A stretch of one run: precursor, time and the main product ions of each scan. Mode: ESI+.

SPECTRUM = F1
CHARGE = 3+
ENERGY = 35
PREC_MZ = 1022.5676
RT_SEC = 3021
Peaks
m/z 803.707 intensité 212
m/z 898.613 intensité 162
m/z 945.894 intensité 236
m/z 958.181 intensité 475
m/z 983.812 intensité 543
m/z 986.675 intensité 478
m/z 1084.829 intensité 316
m/z 1094.737 intensité 175
m/z 1151.800 intensité 171
m/z 1152.890 intensité 148
m/z 1163.035 intensité 583
m/z 1191.422 intensité 126
m/z 1313.614 intensité 812
m/z 1418.582 intensité 384
m/z 1931.106 intensité 162
m/z 1958.414 intensité 161
m/z 1966.195 intensité 1000
m/z 1984.538 intensité 272

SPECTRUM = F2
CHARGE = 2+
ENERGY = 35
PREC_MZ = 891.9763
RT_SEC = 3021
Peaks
m/z 609.389 intensité 34
m/z 707.517 intensité 390
m/z 708.576 intensité 36
m/z 725.408 intensité 565
m/z 817.040 intensité 67
m/z 819.484 intensité 51
m/z 858.564 intensité 61
m/z 862.638 intensité 41
m/z 870.393 intensité 50
m/z 1057.650 intensité 1000
m/z 1058.571 intensité 70
m/z 1087.332 intensité 45
m/z 1106.967 intensité 80
m/z 1156.787 intensité 82
m/z 1172.781 intensité 32
m/z 1179.799 intensité 51
m/z 1307.797 intensité 53
m/z 1533.797 intensité 41

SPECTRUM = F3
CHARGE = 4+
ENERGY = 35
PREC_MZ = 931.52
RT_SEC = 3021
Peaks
m/z 873.526 intensité 168
m/z 876.678 intensité 225
m/z 901.807 intensité 1000
m/z 1066.703 intensité 208
m/z 1094.556 intensité 476
m/z 1131.133 intensité 163
m/z 1164.438 intensité 941
m/z 1229.231 intensité 244
m/z 1930.366 intensité 435
m/z 1949.512 intensité 428
m/z 1972.313 intensité 667
m/z 1973.594 intensité 598
m/z 1974.572 intensité 354
m/z 1989.664 intensité 160
m/z 1992.575 intensité 215
m/z 1996.324 intensité 176
m/z 1997.375 intensité 602
m/z 1998.270 intensité 441

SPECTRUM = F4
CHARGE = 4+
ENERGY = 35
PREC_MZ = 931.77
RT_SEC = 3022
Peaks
m/z 876.944 intensité 116
m/z 901.987 intensité 1000
m/z 994.065 intensité 124
m/z 1094.710 intensité 315
m/z 1164.576 intensité 576
m/z 1202.554 intensité 169
m/z 1285.902 intensité 164
m/z 1901.092 intensité 221
m/z 1910.400 intensité 196
m/z 1925.089 intensité 188
m/z 1952.505 intensité 114
m/z 1962.329 intensité 123
m/z 1963.037 intensité 373
m/z 1976.833 intensité 211
m/z 1985.469 intensité 667
m/z 1989.932 intensité 144
m/z 1991.874 intensité 168
m/z 1998.942 intensité 637

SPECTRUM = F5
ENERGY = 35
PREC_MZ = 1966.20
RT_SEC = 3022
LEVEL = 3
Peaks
m/z 1831.109 intensité 337
m/z 1862.302 intensité 238
m/z 1876.503 intensité 106
m/z 1885.915 intensité 120
m/z 1888.111 intensité 99
m/z 1889.753 intensité 1000
m/z 1903.834 intensité 168
m/z 1906.645 intensité 430
m/z 1913.676 intensité 93
m/z 1938.114 intensité 216
m/z 1940.079 intensité 139
m/z 1944.547 intensité 111
m/z 1947.842 intensité 105
m/z 1949.020 intensité 120
m/z 1950.583 intensité 672
m/z 1956.651 intensité 270
m/z 1960.877 intensité 758
m/z 1964.427 intensité 131

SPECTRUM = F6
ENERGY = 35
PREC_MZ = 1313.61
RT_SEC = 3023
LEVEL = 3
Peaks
m/z 857.702 intensité 99
m/z 891.219 intensité 28
m/z 931.632 intensité 92
m/z 1020.706 intensité 26
m/z 1157.567 intensité 123
m/z 1186.006 intensité 43
m/z 1194.954 intensité 65
m/z 1217.772 intensité 86
m/z 1240.012 intensité 101
m/z 1278.308 intensité 65
m/z 1299.378 intensité 1000

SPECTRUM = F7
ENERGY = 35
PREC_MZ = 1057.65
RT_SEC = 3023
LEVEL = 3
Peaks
m/z 334.894 intensité 126
m/z 338.471 intensité 218
m/z 453.156 intensité 575
m/z 538.467 intensité 792
m/z 552.931 intensité 93
m/z 561.318 intensité 256
m/z 583.405 intensité 783
m/z 586.385 intensité 232
m/z 613.573 intensité 1000
m/z 809.324 intensité 283
m/z 880.576 intensité 346
m/z 908.658 intensité 961
m/z 974.548 intensité 216

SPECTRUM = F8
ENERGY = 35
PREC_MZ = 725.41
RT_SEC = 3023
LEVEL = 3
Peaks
m/z 369.532 intensité 23
m/z 409.205 intensité 251
m/z 478.416 intensité 180
m/z 514.514 intensité 44
m/z 579.382 intensité 344
m/z 606.537 intensité 92
m/z 646.502 intensité 59
m/z 672.610 intensité 40
m/z 680.243 intensité 102
m/z 681.491 intensité 141
m/z 707.600 intensité 1000
m/z 708.675 intensité 93

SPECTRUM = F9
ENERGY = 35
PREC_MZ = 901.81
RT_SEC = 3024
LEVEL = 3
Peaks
m/z 789.305 intensité 180
m/z 798.456 intensité 1000

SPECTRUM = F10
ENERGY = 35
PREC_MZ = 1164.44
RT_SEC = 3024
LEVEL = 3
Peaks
m/z 621.514 intensité 1000
m/z 665.305 intensité 169
m/z 730.476 intensité 218
m/z 804.289 intensité 365
m/z 838.776 intensité 336
m/z 1031.813 intensité 778
m/z 1034.359 intensité 54
m/z 1105.643 intensité 231
m/z 1114.360 intensité 116
m/z 1121.921 intensité 287
m/z 1130.860 intensité 226

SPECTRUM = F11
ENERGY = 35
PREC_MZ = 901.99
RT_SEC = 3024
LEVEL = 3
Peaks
m/z 489.280 intensité 362
m/z 680.618 intensité 172
m/z 766.795 intensité 103
m/z 801.677 intensité 675
m/z 845.170 intensité 157
m/z 870.292 intensité 1000

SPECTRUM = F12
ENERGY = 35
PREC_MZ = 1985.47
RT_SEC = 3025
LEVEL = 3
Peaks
m/z 1916.088 intensité 75
m/z 1924.951 intensité 29
m/z 1926.250 intensité 58
m/z 1930.245 intensité 115
m/z 1934.706 intensité 41
m/z 1936.188 intensité 29
m/z 1952.913 intensité 162
m/z 1956.490 intensité 35
m/z 1957.097 intensité 274
m/z 1957.821 intensité 159
m/z 1959.532 intensité 29
m/z 1961.562 intensité 58
m/z 1964.505 intensité 28
m/z 1972.056 intensité 25
m/z 1977.767 intensité 236
m/z 1978.726 intensité 86
m/z 1979.736 intensité 77
m/z 1981.400 intensité 1000

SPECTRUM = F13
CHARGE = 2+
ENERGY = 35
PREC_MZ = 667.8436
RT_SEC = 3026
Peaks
m/z 341.329 intensité 717
m/z 488.348 intensité 241
m/z 599.297 intensité 39
m/z 603.478 intensité 58
m/z 617.198 intensité 89
m/z 619.311 intensité 326
m/z 637.572 intensité 40
m/z 673.428 intensité 39
m/z 698.434 intensité 293
m/z 716.293 intensité 460
m/z 718.454 intensité 93
m/z 786.525 intensité 44
m/z 829.319 intensité 40
m/z 847.454 intensité 326
m/z 976.414 intensité 74
m/z 994.434 intensité 1000
m/z 1013.596 intensité 176
m/z 1091.296 intensité 86

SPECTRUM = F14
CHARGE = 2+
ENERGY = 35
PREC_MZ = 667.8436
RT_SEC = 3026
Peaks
m/z 244.196 intensité 40
m/z 341.241 intensité 745
m/z 488.417 intensité 199
m/z 617.303 intensité 114
m/z 618.562 intensité 49
m/z 619.397 intensité 359
m/z 620.241 intensité 38
m/z 698.335 intensité 291
m/z 699.311 intensité 68
m/z 716.233 intensité 393
m/z 717.427 intensité 94
m/z 718.457 intensité 79
m/z 847.320 intensité 348
m/z 848.237 intensité 109
m/z 994.363 intensité 1000
m/z 995.303 intensité 376
m/z 1013.555 intensité 181
m/z 1091.526 intensité 42

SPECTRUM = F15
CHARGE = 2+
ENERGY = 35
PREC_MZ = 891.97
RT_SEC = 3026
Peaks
m/z 326.189 intensité 80
m/z 707.669 intensité 300
m/z 708.511 intensité 70
m/z 725.415 intensité 631
m/z 726.451 intensité 37
m/z 728.321 intensité 82
m/z 808.856 intensité 53
m/z 817.102 intensité 38
m/z 1057.662 intensité 1000
m/z 1058.634 intensité 108
m/z 1156.477 intensité 49
m/z 1174.002 intensité 160
m/z 1179.590 intensité 39
m/z 1255.499 intensité 39
m/z 1620.090 intensité 53
m/z 1684.112 intensité 47
m/z 1732.073 intensité 75
m/z 1751.508 intensité 140

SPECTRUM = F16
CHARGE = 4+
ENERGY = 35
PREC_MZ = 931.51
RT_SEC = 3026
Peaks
m/z 901.931 intensité 234
m/z 1865.609 intensité 171
m/z 1871.801 intensité 216
m/z 1883.161 intensité 159
m/z 1932.730 intensité 150
m/z 1933.921 intensité 1000
m/z 1936.760 intensité 157
m/z 1940.094 intensité 212
m/z 1958.244 intensité 296
m/z 1965.636 intensité 191
m/z 1969.322 intensité 260
m/z 1972.353 intensité 143
m/z 1977.990 intensité 210
m/z 1978.754 intensité 367
m/z 1982.529 intensité 537
m/z 1985.167 intensité 179
m/z 1998.532 intensité 559
m/z 1999.334 intensité 268

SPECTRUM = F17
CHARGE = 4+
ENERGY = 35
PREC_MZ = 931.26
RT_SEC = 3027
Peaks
m/z 1094.388 intensité 49
m/z 1899.055 intensité 58
m/z 1935.286 intensité 149
m/z 1936.517 intensité 400
m/z 1949.725 intensité 56
m/z 1957.920 intensité 54
m/z 1960.336 intensité 103
m/z 1972.635 intensité 198
m/z 1976.520 intensité 121
m/z 1977.961 intensité 59
m/z 1982.229 intensité 1000
m/z 1982.904 intensité 692
m/z 1987.103 intensité 583
m/z 1993.304 intensité 53
m/z 1995.094 intensité 221
m/z 1995.696 intensité 64
m/z 1996.822 intensité 183
m/z 1999.699 intensité 312

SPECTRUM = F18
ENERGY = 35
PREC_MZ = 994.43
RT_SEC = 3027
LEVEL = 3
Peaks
m/z 410.638 intensité 116
m/z 543.313 intensité 148
m/z 673.429 intensité 1000
m/z 697.827 intensité 103
m/z 830.415 intensité 93
m/z 847.592 intensité 253

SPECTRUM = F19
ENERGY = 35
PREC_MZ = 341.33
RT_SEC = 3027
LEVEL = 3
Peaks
m/z 126.064 intensité 231
m/z 129.868 intensité 189
m/z 147.099 intensité 438
m/z 167.084 intensité 32
m/z 194.982 intensité 168
m/z 226.212 intensité 95
m/z 244.154 intensité 1000
m/z 306.096 intensité 73
m/z 324.167 intensité 700

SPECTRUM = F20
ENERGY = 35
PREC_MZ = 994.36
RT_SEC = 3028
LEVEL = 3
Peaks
m/z 463.919 intensité 87
m/z 599.086 intensité 258
m/z 670.398 intensité 69
m/z 673.552 intensité 1000
m/z 698.317 intensité 495
m/z 716.096 intensité 370
m/z 782.080 intensité 135
m/z 847.364 intensité 412
m/z 895.618 intensité 90
m/z 966.880 intensité 152
m/z 976.240 intensité 227
m/z 976.892 intensité 52

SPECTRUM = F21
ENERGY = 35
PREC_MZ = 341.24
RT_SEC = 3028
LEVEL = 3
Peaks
m/z 130.027 intensité 34
m/z 146.937 intensité 128
m/z 195.120 intensité 139
m/z 212.933 intensité 29
m/z 226.044 intensité 28
m/z 244.164 intensité 1000
m/z 323.554 intensité 39
m/z 324.224 intensité 273

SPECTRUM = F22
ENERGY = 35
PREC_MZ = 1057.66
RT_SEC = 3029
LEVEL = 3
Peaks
m/z 341.503 intensité 98
m/z 437.315 intensité 91
m/z 453.094 intensité 87
m/z 524.334 intensité 165
m/z 528.555 intensité 39
m/z 552.487 intensité 49
m/z 566.548 intensité 260
m/z 583.258 intensité 1000
m/z 635.771 intensité 71
m/z 781.366 intensité 49
m/z 809.844 intensité 58
m/z 880.691 intensité 308
m/z 908.145 intensité 646
m/z 926.560 intensité 178
m/z 972.797 intensité 119
m/z 1040.141 intensité 89

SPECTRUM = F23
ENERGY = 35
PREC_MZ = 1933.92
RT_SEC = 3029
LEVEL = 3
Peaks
m/z 1708.790 intensité 89
m/z 1774.873 intensité 1000
m/z 1836.800 intensité 101
m/z 1852.391 intensité 503
m/z 1863.455 intensité 307
m/z 1872.181 intensité 74
m/z 1877.285 intensité 154
m/z 1881.844 intensité 124
m/z 1891.358 intensité 146
m/z 1892.273 intensité 155
m/z 1895.123 intensité 140
m/z 1904.597 intensité 250
m/z 1913.712 intensité 77
m/z 1917.627 intensité 84
m/z 1918.778 intensité 179
m/z 1924.587 intensité 468
m/z 1926.326 intensité 126
m/z 1927.769 intensité 134

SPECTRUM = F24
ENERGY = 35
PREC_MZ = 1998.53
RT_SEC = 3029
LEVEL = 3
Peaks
m/z 1863.589 intensité 179
m/z 1871.342 intensité 88
m/z 1881.883 intensité 137
m/z 1891.355 intensité 276
m/z 1902.189 intensité 406
m/z 1913.342 intensité 126
m/z 1935.788 intensité 93
m/z 1946.610 intensité 646
m/z 1949.389 intensité 148
m/z 1961.838 intensité 74
m/z 1965.786 intensité 201
m/z 1967.578 intensité 77
m/z 1974.652 intensité 237
m/z 1981.471 intensité 445
m/z 1989.182 intensité 1000
m/z 1992.416 intensité 81
m/z 1993.315 intensité 175
m/z 1996.282 intensité 306

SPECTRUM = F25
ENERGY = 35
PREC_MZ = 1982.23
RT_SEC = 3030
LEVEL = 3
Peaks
m/z 1828.117 intensité 136
m/z 1855.415 intensité 118
m/z 1877.158 intensité 457
m/z 1884.298 intensité 165
m/z 1897.150 intensité 262
m/z 1924.140 intensité 286
m/z 1925.733 intensité 229
m/z 1927.650 intensité 188
m/z 1941.546 intensité 107
m/z 1946.076 intensité 151
m/z 1948.741 intensité 333
m/z 1956.759 intensité 256
m/z 1959.918 intensité 344
m/z 1965.508 intensité 1000
m/z 1971.317 intensité 646
m/z 1975.524 intensité 357
m/z 1979.067 intensité 233
m/z 1980.378 intensité 340

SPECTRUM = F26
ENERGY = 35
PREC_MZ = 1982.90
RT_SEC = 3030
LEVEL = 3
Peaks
m/z 1875.458 intensité 375
m/z 1928.827 intensité 124
m/z 1931.537 intensité 180
m/z 1944.082 intensité 434
m/z 1945.523 intensité 322
m/z 1946.779 intensité 129
m/z 1954.728 intensité 130
m/z 1956.655 intensité 152
m/z 1958.547 intensité 224
m/z 1964.442 intensité 648
m/z 1965.381 intensité 460
m/z 1966.510 intensité 150
m/z 1970.351 intensité 383
m/z 1972.601 intensité 537
m/z 1974.079 intensité 361
m/z 1978.323 intensité 1000
m/z 1979.469 intensité 207
m/z 1981.085 intensité 310

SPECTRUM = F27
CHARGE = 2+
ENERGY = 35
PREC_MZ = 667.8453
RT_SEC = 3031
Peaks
m/z 244.210 intensité 46
m/z 323.283 intensité 33
m/z 341.332 intensité 569
m/z 488.369 intensité 194
m/z 507.261 intensité 34
m/z 599.303 intensité 54
m/z 617.449 intensité 76
m/z 619.314 intensité 296
m/z 698.339 intensité 305
m/z 716.293 intensité 245
m/z 718.434 intensité 108
m/z 847.353 intensité 302
m/z 933.664 intensité 33
m/z 976.420 intensité 38
m/z 993.855 intensité 157
m/z 994.501 intensité 1000
m/z 1013.523 intensité 198
m/z 1091.700 intensité 59

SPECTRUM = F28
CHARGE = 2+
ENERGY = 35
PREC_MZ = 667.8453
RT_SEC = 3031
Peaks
m/z 244.181 intensité 44
m/z 341.318 intensité 765
m/z 342.398 intensité 49
m/z 488.293 intensité 168
m/z 617.194 intensité 89
m/z 619.239 intensité 331
m/z 620.225 intensité 47
m/z 698.364 intensité 447
m/z 699.455 intensité 47
m/z 716.336 intensité 493
m/z 717.510 intensité 107
m/z 718.466 intensité 48
m/z 847.329 intensité 320
m/z 976.565 intensité 63
m/z 994.361 intensité 1000
m/z 995.364 intensité 318
m/z 1013.601 intensité 232
m/z 1091.429 intensité 52

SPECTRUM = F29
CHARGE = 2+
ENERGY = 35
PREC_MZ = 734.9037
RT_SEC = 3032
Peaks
m/z 227.056 intensité 35
m/z 326.121 intensité 41
m/z 394.171 intensité 33
m/z 471.365 intensité 26
m/z 491.301 intensité 246
m/z 492.333 intensité 27
m/z 570.333 intensité 39
m/z 603.007 intensité 131
m/z 638.571 intensité 117
m/z 652.497 intensité 1000
m/z 663.513 intensité 297
m/z 706.527 intensité 249
m/z 707.535 intensité 54
m/z 806.462 intensité 170
m/z 807.441 intensité 46
m/z 978.611 intensité 562
m/z 979.683 intensité 123
m/z 1204.871 intensité 64

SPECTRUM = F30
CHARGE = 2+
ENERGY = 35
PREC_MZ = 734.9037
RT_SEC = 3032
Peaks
m/z 326.078 intensité 57
m/z 491.342 intensité 267
m/z 492.347 intensité 41
m/z 570.298 intensité 60
m/z 603.169 intensité 92
m/z 638.589 intensité 169
m/z 652.622 intensité 1000
m/z 653.650 intensité 49
m/z 663.427 intensité 291
m/z 664.545 intensité 93
m/z 706.497 intensité 182
m/z 707.534 intensité 80
m/z 806.420 intensité 207
m/z 807.519 intensité 50
m/z 978.613 intensité 424
m/z 979.612 intensité 219
m/z 1204.625 intensité 50
m/z 1205.683 intensité 44

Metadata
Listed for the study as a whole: food metagenome, blank sample
MS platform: LTQ-FT (Thermo Fisher Scientific)
Sample: food: Lactic acid bacteria beverages; organism: food metagenome
Project: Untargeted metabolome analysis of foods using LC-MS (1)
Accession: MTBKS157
